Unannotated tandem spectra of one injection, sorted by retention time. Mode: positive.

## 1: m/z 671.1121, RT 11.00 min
[648.4494:999] [648.1148:900] [648.7835:688] [649.1196:342] [649.4517:97].

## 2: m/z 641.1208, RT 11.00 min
[409.2697:999] [438.2938:800] [467.3134:773] [447.2975:730] [638.4419:672] [380.2487:613] [389.2556:502] [496.3348:486] [638.1007:444] [505.3405:427] [438.7937:410] [351.2285:393] [638.7666:384] [409.7703:308].

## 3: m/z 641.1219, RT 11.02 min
[438.2941:999] [467.3141:840] [380.2502:725] [409.2702:705] [447.2959:644] [389.2566:629] [496.3341:626] [638.4403:446] [505.3399:410] [351.2278:406] [117.0909:405] [525.3570:405] [467.8159:399] [409.7715:355].

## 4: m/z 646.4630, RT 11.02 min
[337.1066:999] [447.2961:628] [563.3834:504] [505.3386:444] [409.2728:425] [621.4270:421] [467.3145:420] [438.2935:419] [389.2538:392] [496.3348:340] [313.2043:213] [380.2473:206] [643.4579:194] [371.2473:192].

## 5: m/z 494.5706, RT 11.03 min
[494.5700:999] [492.4598:195] [158.9651:101] [226.9546:86] [90.9771:73] [492.5547:33] [242.2803:15] [270.3139:13] [492.3824:12] [271.3230:10].

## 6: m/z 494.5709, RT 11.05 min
[494.5717:999] [492.4605:225] [158.9647:137] [226.9533:76] [90.9780:65] [492.5562:23] [242.2881:21] [112.0878:12].

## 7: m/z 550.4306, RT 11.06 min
[550.4294:999] [337.1068:120] [533.3988:49] [386.3775:45] [532.4282:45] [548.4962:43] [338.1146:40] [226.9507:32] [547.3926:32] [534.4098:27] [548.4565:27] [137.0618:26] [387.3922:24] [129.9868:24].

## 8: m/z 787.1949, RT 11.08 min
[764.5358:999] [764.2011:887] [764.8711:616] [765.2031:326] [783.8821:234] [765.5450:203] [783.5514:172] [784.2170:171] [785.5596:116] [784.5514:108] [226.9525:67] [765.8689:64] [648.1132:44] [784.8806:41].

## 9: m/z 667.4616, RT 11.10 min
[648.1152:999] [667.4617:966] [648.4503:918] [648.7838:482] [649.1207:191] [649.4551:59] [226.9529:46] [664.4803:43].

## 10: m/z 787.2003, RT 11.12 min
[764.5344:999] [764.1990:966] [764.8683:686] [765.2043:386] [783.8851:318] [783.5493:252] [784.2184:246] [784.5527:179] [765.5413:142] [785.5602:122] [226.9533:79] [784.8851:56] [765.8682:54].

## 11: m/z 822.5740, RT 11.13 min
[822.5786:999] [764.5365:55] [764.1992:34] [764.8609:23] [765.2089:21] [226.9526:21] [819.5745:18] [820.0627:13] [496.8322:12] [819.8134:11] [819.3337:10] [802.0446:9] [525.8646:9] [820.5771:9].

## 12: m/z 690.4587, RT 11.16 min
[667.7958:999] [667.4607:931] [668.1295:548] [668.4645:335] [648.1230:130] [668.7971:119] [648.4515:94] [687.5281:70] [667.1229:60] [226.9528:56] [648.7817:53] [666.7917:52] [216.9254:42] [688.5505:41].

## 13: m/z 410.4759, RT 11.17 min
[410.4763:999] [409.2183:30] [409.2779:27].

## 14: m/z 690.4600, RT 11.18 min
[667.7963:999] [667.4616:896] [668.1318:596] [668.4653:335] [668.7952:121].

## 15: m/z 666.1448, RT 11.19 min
[663.4677:999] [648.1158:653] [648.4490:392] [664.4733:373] [663.2064:362] [447.2970:267] [662.9424:255] [389.2527:228] [438.2920:226] [663.7026:224] [663.9502:222] [226.9526:219] [648.7820:212] [467.3154:211].

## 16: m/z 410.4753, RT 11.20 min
[410.4753:999] [409.2702:35] [409.2344:27].

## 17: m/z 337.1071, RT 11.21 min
[337.1075:999] [335.1882:131] [267.1588:17].

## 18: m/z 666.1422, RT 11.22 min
[663.4653:999] [663.2082:418] [648.1102:335] [664.4784:268] [505.3365:254] [447.2948:237] [648.4473:227] [621.4231:210] [438.2885:208] [409.2727:205] [563.3774:194] [662.9569:193] [648.7847:187] [467.3138:180].

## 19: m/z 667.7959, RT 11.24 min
[667.7958:999] [667.4614:917] [668.1303:680] [666.7884:12] [667.1254:12] [667.2892:6].

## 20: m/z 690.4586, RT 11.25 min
[667.7958:999] [667.4618:866] [668.1310:593] [668.4639:283] [668.7998:102].

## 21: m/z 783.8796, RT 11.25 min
[783.8815:999] [764.5366:464] [764.1993:440] [764.8694:317] [765.2036:180] [765.5264:57] [701.5200:48] [780.5338:47] [782.3041:40] [675.5066:37] [668.1227:35] [226.9546:33] [781.0344:33] [780.2630:32].

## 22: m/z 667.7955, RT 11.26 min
[667.7953:999] [667.4608:918] [668.1298:704] [667.1250:8] [666.7867:7].

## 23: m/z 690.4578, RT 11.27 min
[667.7962:999] [667.4613:895] [668.1302:653] [668.4639:321] [668.7977:118].

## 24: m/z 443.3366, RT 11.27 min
[443.3372:999] [315.0998:64] [259.0376:46] [179.0678:43] [389.1725:41] [441.3266:30] [333.1068:20] [371.1625:15].

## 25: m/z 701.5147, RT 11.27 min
[701.5154:999] [226.9527:193] [419.2556:188] [699.9755:84] [699.4756:56] [667.7950:55] [698.5463:54] [365.1417:52] [420.2589:52] [667.4510:52] [699.5581:50] [158.9646:49] [699.7278:47] [362.9275:39].

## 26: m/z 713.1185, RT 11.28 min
[667.7937:999] [667.4597:970] [668.1309:619] [710.8157:409] [711.4846:404] [711.1495:378] [668.4648:285] [401.2318:212] [710.7359:189] [710.9858:154] [710.4848:142] [668.7976:114] [711.2391:92] [709.9936:79].

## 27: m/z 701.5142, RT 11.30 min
[701.5160:999] [419.2569:321] [226.9529:221] [667.7963:147] [699.4790:116] [667.4625:95] [699.9839:93] [699.7227:76] [668.1290:75] [420.2589:68] [698.5519:50] [365.1364:48] [680.9717:43] [362.9289:43].

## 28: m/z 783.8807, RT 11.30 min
[783.8812:999] [764.5317:221] [764.1998:199] [764.8682:110] [765.1974:87] [701.5085:59] [780.5258:49] [765.5393:34] [780.2738:29] [667.4576:27] [780.7806:26] [780.0248:22] [702.5214:21] [765.8683:19].

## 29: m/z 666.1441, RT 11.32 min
[663.4681:999] [663.2012:634] [495.2688:591] [438.2922:531] [621.4251:405] [664.4673:390] [389.2538:387] [447.2975:380] [409.2682:346] [505.3378:325] [551.3332:324] [607.3946:297] [662.5799:287] [496.3311:278].

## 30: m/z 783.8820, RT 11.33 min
[783.8817:999] [764.5321:194] [764.1984:146] [764.8666:138] [765.2011:53] [780.5309:47] [701.5182:39] [667.4592:32] [668.1292:29] [780.2806:28] [765.5362:25] [667.7969:24] [780.0259:22] [702.5164:19].

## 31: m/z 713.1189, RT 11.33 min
[667.7955:999] [667.4625:971] [668.1293:670] [711.1519:655] [710.8164:500] [711.4872:436] [668.4660:375] [710.9860:188] [710.4893:168] [401.2324:165] [668.8025:157] [711.5746:154] [710.7303:146] [687.1452:120].

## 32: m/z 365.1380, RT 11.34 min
[365.1387:999] [90.9768:511] [158.9657:349] [226.9521:127] [243.0992:48] [363.2173:33] [161.0219:28] [158.9399:25].

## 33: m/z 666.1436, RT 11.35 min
[663.4630:999] [495.2684:624] [551.3317:376] [663.2018:329] [467.3128:316] [447.2952:298] [505.3383:296] [409.2718:261] [607.3936:259] [664.4802:239] [496.2733:220] [380.2495:216] [438.2908:213] [621.4208:202].

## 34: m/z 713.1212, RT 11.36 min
[667.7966:999] [667.4610:939] [711.1503:791] [668.1312:600] [710.8145:572] [711.4841:525] [668.4677:330] [687.1453:236] [710.7357:194] [711.5744:179] [710.9879:176] [401.2325:153] [710.4792:139] [668.7963:132].

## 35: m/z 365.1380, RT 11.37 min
[365.1370:999] [90.9762:402] [158.9648:310] [226.9528:83] [243.1006:32] [363.2150:25] [105.0293:24].

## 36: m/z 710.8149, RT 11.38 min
[667.7957:999] [667.4595:741] [686.8076:476] [687.1409:456] [668.1287:439] [365.1393:426] [710.8157:380] [687.4775:283] [707.4951:283] [668.4650:216] [366.1429:144] [708.5013:128] [687.8111:104] [686.1396:102].

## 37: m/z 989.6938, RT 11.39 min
[989.6961:999] [226.9495:31] [430.9206:22].

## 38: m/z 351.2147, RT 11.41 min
[351.2158:999] [349.1987:312] [333.2072:142] [291.1981:58].

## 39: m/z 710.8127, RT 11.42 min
[687.1403:999] [686.8071:884] [687.4757:669] [365.1381:656] [667.7971:577] [667.4616:529] [707.4939:346] [668.1259:339] [710.8135:339] [366.1425:258] [687.8160:229] [668.4661:214] [708.4979:183] [686.4673:131].

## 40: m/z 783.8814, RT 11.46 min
[783.8804:999] [764.1947:26] [764.8649:20] [226.9528:16] [764.5249:16] [780.5287:15] [780.2800:13] [765.5292:9] [780.2050:8] [782.0466:8] [554.3696:8] [765.2032:7] [780.7686:7] [438.2852:7].

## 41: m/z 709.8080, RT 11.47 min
[687.1427:999] [686.8089:866] [687.4773:447] [365.1385:422] [687.8124:278] [707.4960:134] [688.1410:115] [667.7948:100] [366.1414:96] [667.4569:79] [668.1298:67] [686.4743:51] [686.1329:44].

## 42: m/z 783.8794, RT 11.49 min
[783.8806:999] [764.5428:21] [780.5325:20] [764.1995:17] [764.8600:15] [226.9528:11] [782.3069:11] [765.2032:9] [554.3775:9] [780.7723:9] [769.2753:8] [525.3574:8] [780.2792:8] [438.2931:7].

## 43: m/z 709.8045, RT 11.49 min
[687.1437:999] [686.8082:946] [687.4774:746] [687.8117:324] [365.1388:267] [688.1464:147] [707.4960:109] [366.1447:69] [667.7965:49] [688.4798:48].

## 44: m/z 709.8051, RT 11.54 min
[687.1424:999] [686.8072:937] [687.4771:687] [687.8102:350] [688.1461:140] [365.1371:126] [707.4948:53] [688.4827:45].

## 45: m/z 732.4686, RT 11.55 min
[687.1411:999] [686.8071:982] [687.4785:617] [687.8127:349] [730.4965:337] [730.1628:274] [730.8333:209] [226.9545:164] [688.1505:103] [688.4751:60] [730.5897:43].

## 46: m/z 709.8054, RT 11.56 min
[687.1417:999] [686.8067:977] [687.4768:721] [687.8109:336] [688.1443:153] [365.1387:100] [688.4781:48] [707.4938:45].

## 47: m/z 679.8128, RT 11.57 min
[365.1379:999] [337.1056:495] [366.1413:223] [438.2941:174] [409.2703:160] [467.3102:138] [338.1107:125] [677.4589:112] [380.2491:112] [496.3326:110] [351.2282:105] [389.2509:104] [447.2970:104] [525.3495:98].

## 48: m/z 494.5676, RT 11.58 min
[494.5693:999] [492.4578:135] [158.9641:107] [226.9528:79] [90.9753:54] [492.5505:23] [270.3126:12] [386.3832:11] [337.1068:10] [491.2954:9] [492.3912:9].

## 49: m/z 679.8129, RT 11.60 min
[365.1373:999] [337.1056:491] [366.1418:261] [467.3127:242] [438.2939:206] [496.3328:174] [409.2705:157] [447.2971:135] [380.2470:135] [389.2549:121] [117.0911:117] [409.7711:116] [338.1087:110] [467.8169:102].

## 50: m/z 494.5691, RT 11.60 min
[494.5693:999] [158.9644:155] [492.4568:99] [226.9514:94] [90.9764:80] [112.0873:19] [492.5518:18] [491.4457:17] [270.3178:13] [242.2781:12].

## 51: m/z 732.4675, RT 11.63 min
[687.1423:999] [686.8079:990] [687.4768:756] [730.4957:362] [687.8113:343] [730.1619:262] [730.8292:216] [688.1467:153] [226.9503:79] [688.4769:70] [706.1561:50] [729.5333:43].

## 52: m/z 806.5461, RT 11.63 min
[783.5440:999] [783.8794:973] [784.2132:676] [784.5504:375] [784.8806:212] [226.9522:139] [265.9642:77] [803.2262:68] [785.2128:64] [687.1439:46] [802.8877:45].

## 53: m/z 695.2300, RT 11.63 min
[695.2328:999] [691.8010:568] [692.1367:327] [226.9535:291] [692.4688:268] [691.4713:208] [216.9234:197] [692.8010:149] [693.4725:145] [693.1328:118] [693.5589:110] [680.9696:78] [677.7113:76] [90.9744:75].

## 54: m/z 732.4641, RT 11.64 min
[687.1415:999] [686.8070:938] [687.4774:604] [687.8109:336] [730.4974:289] [730.8319:229] [730.1627:195] [688.1508:147] [226.9510:112] [706.4891:67] [706.8225:54] [706.1562:54] [688.4738:48].

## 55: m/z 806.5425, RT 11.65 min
[783.8794:999] [783.5463:919] [784.2138:725] [784.5471:374] [784.8802:209] [226.9513:123] [785.2123:76] [803.2296:65] [802.8982:63] [265.9612:60] [687.1430:60] [803.5540:53].

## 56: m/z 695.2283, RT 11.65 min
[695.2297:999] [691.8014:448] [692.1379:389] [226.9504:336] [692.4693:271] [216.9247:163] [692.7974:146] [693.5682:131] [158.9642:114] [693.4724:98] [692.0916:71] [681.2256:71] [691.4689:71] [680.9906:63].

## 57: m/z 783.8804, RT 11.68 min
[783.8792:999] [782.2911:6] [687.4756:6] [525.3489:6] [686.8084:6] [687.1409:6] [780.5273:5] [554.3726:5].

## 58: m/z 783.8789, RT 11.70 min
[783.8793:999] [226.9510:14] [687.1369:8] [780.5275:7] [782.3091:6] [525.3546:6] [780.2752:6] [409.2694:5] [243.9418:5].

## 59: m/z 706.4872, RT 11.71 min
[687.1412:999] [686.8069:968] [687.4756:580] [706.4874:275] [687.8101:237] [226.9520:99] [365.1381:86] [688.1470:68].

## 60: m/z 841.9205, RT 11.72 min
[841.9213:999] [226.9522:514] [362.9273:156] [430.9130:155] [783.8815:146] [783.5424:105] [784.2137:100] [158.9649:89] [839.6542:56] [294.9420:54] [687.1394:46] [686.8140:45] [839.5734:44] [822.5867:42].

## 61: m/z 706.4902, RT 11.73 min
[686.8063:999] [687.1404:995] [687.4749:600] [706.4866:554] [687.8081:270] [226.9525:121] [365.1373:112] [688.1433:86].

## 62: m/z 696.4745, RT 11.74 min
[696.4716:999] [226.9523:168] [680.7206:144] [629.4481:132] [693.4746:115] [692.9808:99] [351.2249:83] [694.4764:78] [158.9640:76] [216.9214:71] [693.5661:61] [694.5914:61] [680.9635:57] [677.7209:57].

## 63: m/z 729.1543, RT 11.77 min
[706.1556:999] [706.4888:981] [706.8247:617] [686.8074:562] [687.1415:511] [725.5904:489] [687.4748:367] [726.5991:312] [707.1577:292] [687.8105:168] [727.6015:126] [707.4949:112] [725.5020:82] [226.9516:81].

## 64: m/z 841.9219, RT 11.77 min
[841.9227:999] [226.9516:411] [362.9258:164] [430.9176:111] [783.8746:107] [783.5427:98] [784.2152:62] [294.9397:49] [158.9655:40] [784.5551:36] [498.8989:32] [839.6675:30] [822.5777:28] [822.9166:26].

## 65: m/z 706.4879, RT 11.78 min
[706.4887:999] [687.1414:421] [686.8064:393] [687.4750:231] [687.8089:98] [226.9522:97] [365.1379:73] [688.1437:32] [158.9649:28] [366.1415:20].

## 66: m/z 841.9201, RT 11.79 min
[841.9223:999] [226.9516:410] [362.9275:157] [430.9144:141] [158.9650:92] [783.8790:91] [783.5458:66] [294.9410:64] [784.2197:62] [839.5656:39] [498.8991:33] [839.6606:24] [822.2399:23] [784.5303:21].

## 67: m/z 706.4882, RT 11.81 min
[706.4885:999] [686.8066:175] [687.1407:159] [687.4745:95] [226.9516:51] [687.8107:44] [365.1365:43] [158.9643:15] [688.1398:14] [366.1421:11].

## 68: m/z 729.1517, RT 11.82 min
[706.4886:999] [706.1530:950] [706.8219:654] [707.1573:365] [725.5920:187] [726.5956:183] [707.4917:155] [686.8067:133] [687.1413:129] [687.4747:71] [727.5958:65] [705.8209:48] [226.9525:41].

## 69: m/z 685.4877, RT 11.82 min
[682.5706:999] [683.5782:258] [681.5638:190] [682.1268:190] [447.2978:147] [681.7934:147] [409.2648:142] [683.9111:130] [682.4636:125] [389.2488:90] [158.9651:84] [683.4317:84] [226.9512:76] [496.3311:75].

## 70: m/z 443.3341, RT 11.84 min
[443.3351:999] [389.1722:41] [179.0677:30] [129.9880:28] [441.3199:27] [315.1006:24] [259.0312:19] [337.1107:18] [277.0439:17] [333.1039:17] [159.0193:15] [177.0282:15].

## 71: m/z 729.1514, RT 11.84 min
[706.4880:999] [706.1544:990] [706.8218:741] [707.1573:342] [725.5912:138] [707.4917:133] [726.5959:106] [686.8081:68] [687.1431:61] [707.8281:52].

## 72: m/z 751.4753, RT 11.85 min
[706.4852:999] [706.1533:916] [706.8243:840] [749.5063:338] [707.1580:337] [749.8457:325] [707.4930:181] [226.9526:97] [748.5159:72] [736.2525:64] [748.0161:64] [730.8357:49] [747.7576:48] [683.5010:45].

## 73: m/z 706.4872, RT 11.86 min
[706.4871:999] [687.1400:29] [686.8068:26] [226.9509:24] [365.1366:19] [687.4753:15] [687.8085:10] [158.9641:8].

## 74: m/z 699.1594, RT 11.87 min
[226.9516:999] [696.4713:310] [695.4860:302] [695.7332:290] [158.9652:267] [696.1337:255] [696.8029:222] [695.9856:205] [380.2495:202] [467.3075:171] [438.2943:171] [409.2677:156] [496.3298:147] [525.3525:123].

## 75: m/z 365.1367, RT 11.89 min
[365.1366:999] [90.9768:674] [158.9643:394] [226.9500:141] [243.1012:75] [161.0202:66] [105.0339:29].

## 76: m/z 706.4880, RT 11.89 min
[706.4875:999] [365.1368:15] [226.9519:13] [687.1378:11] [686.8032:9] [687.4742:6].

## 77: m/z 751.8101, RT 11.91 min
[706.1537:999] [706.4874:707] [706.8232:570] [707.1563:270] [749.8511:188] [749.5079:177] [750.1793:137] [707.4917:121] [736.2509:76] [703.5297:55] [736.5039:54] [735.9927:51] [226.9503:46].

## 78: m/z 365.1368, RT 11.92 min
[365.1376:999] [90.9764:778] [158.9640:442] [226.9518:138] [243.1003:69] [161.0216:50] [105.0328:36].

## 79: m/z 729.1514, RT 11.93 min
[706.4872:999] [706.1536:979] [706.8223:684] [707.1567:355] [707.4915:147] [725.5928:56] [707.8260:48].

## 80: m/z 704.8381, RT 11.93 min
[226.9518:999] [365.1378:289] [158.9642:280] [362.9282:157] [686.8024:105] [409.2682:105] [687.1422:102] [496.3300:85] [438.2910:84] [467.3133:81] [430.9159:74] [389.2468:71] [505.3379:70] [701.4828:68].

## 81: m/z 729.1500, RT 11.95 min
[706.4881:999] [706.1530:924] [706.8220:645] [707.1566:328] [707.4896:144].

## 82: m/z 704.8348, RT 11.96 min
[226.9517:999] [365.1381:340] [158.9637:239] [362.9282:180] [409.2693:129] [496.3326:129] [438.2926:118] [467.3114:108] [294.9365:96] [679.4582:85] [447.2974:82] [701.4595:81] [687.1425:80] [701.5908:79].

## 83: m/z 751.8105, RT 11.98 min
[706.4893:999] [706.1517:905] [706.8214:655] [703.5258:397] [707.1555:316] [749.8422:290] [749.5100:273] [704.5301:217] [750.1754:200] [707.4908:150] [707.8259:73] [749.4467:70] [736.0018:45] [419.2553:43].

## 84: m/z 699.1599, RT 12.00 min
[226.9517:999] [409.2701:412] [438.2905:411] [496.3287:350] [467.3083:344] [158.9633:272] [447.2948:234] [409.7730:230] [380.2467:225] [525.3524:225] [351.2269:209] [695.7305:202] [389.2512:198] [438.7924:195].

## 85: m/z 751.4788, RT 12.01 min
[706.4860:999] [706.1536:878] [703.5282:735] [706.8218:690] [707.1569:369] [704.5302:348] [749.8423:336] [749.5104:243] [707.4871:132] [419.2560:97] [705.5367:78] [725.8281:67] [725.4843:46] [726.1628:45].

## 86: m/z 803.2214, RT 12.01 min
[803.2249:999] [783.8795:340] [783.5411:312] [784.2122:208] [784.5482:134] [226.9514:109] [784.8787:59] [801.5469:46] [783.7794:33] [158.9657:31] [706.1501:29] [785.2097:27] [801.0513:27] [362.9290:25].

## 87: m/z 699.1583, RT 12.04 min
[226.9505:999] [467.3102:411] [496.3310:366] [438.2905:297] [158.9636:280] [525.3511:257] [409.2669:245] [380.2462:242] [447.2904:223] [389.2516:218] [496.8348:211] [438.7893:199] [362.9264:194] [695.4760:181].

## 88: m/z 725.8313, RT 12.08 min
[706.4875:999] [706.1521:917] [706.8217:544] [725.8323:239] [707.1558:231] [707.4920:81].

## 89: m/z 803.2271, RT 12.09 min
[803.2249:999] [783.5415:164] [783.8784:140] [226.9515:121] [784.2105:81] [784.5443:40] [158.9632:38] [784.0306:29] [784.8861:25] [706.4982:24] [430.9133:22] [706.8154:19] [784.2772:19] [265.9617:18].

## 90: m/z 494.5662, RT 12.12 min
[494.5669:999] [158.9634:144] [226.9522:106] [90.9762:93] [492.4555:54] [270.3132:23] [242.2866:18] [492.5545:17] [491.4494:13] [241.9151:12] [242.9154:10] [85.1016:10].

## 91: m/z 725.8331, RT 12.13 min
[706.4861:999] [706.1529:862] [706.8215:506] [725.8350:366] [707.1531:235] [707.4863:56].

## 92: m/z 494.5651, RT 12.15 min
[494.5670:999] [158.9643:668] [226.9511:428] [90.9764:358] [492.4554:47] [492.5545:28].

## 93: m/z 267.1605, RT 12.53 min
[267.1603:999] [249.1506:238] [265.1470:193] [84.9616:104] [215.0217:99] [230.9337:67] [179.0030:66] [228.9091:65] [174.9870:64] [197.0202:62] [168.9995:55].

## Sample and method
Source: Homo sapiens
Instrument: impact
Study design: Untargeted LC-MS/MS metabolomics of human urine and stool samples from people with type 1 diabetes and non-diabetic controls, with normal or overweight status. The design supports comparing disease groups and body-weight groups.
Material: Urine
Method: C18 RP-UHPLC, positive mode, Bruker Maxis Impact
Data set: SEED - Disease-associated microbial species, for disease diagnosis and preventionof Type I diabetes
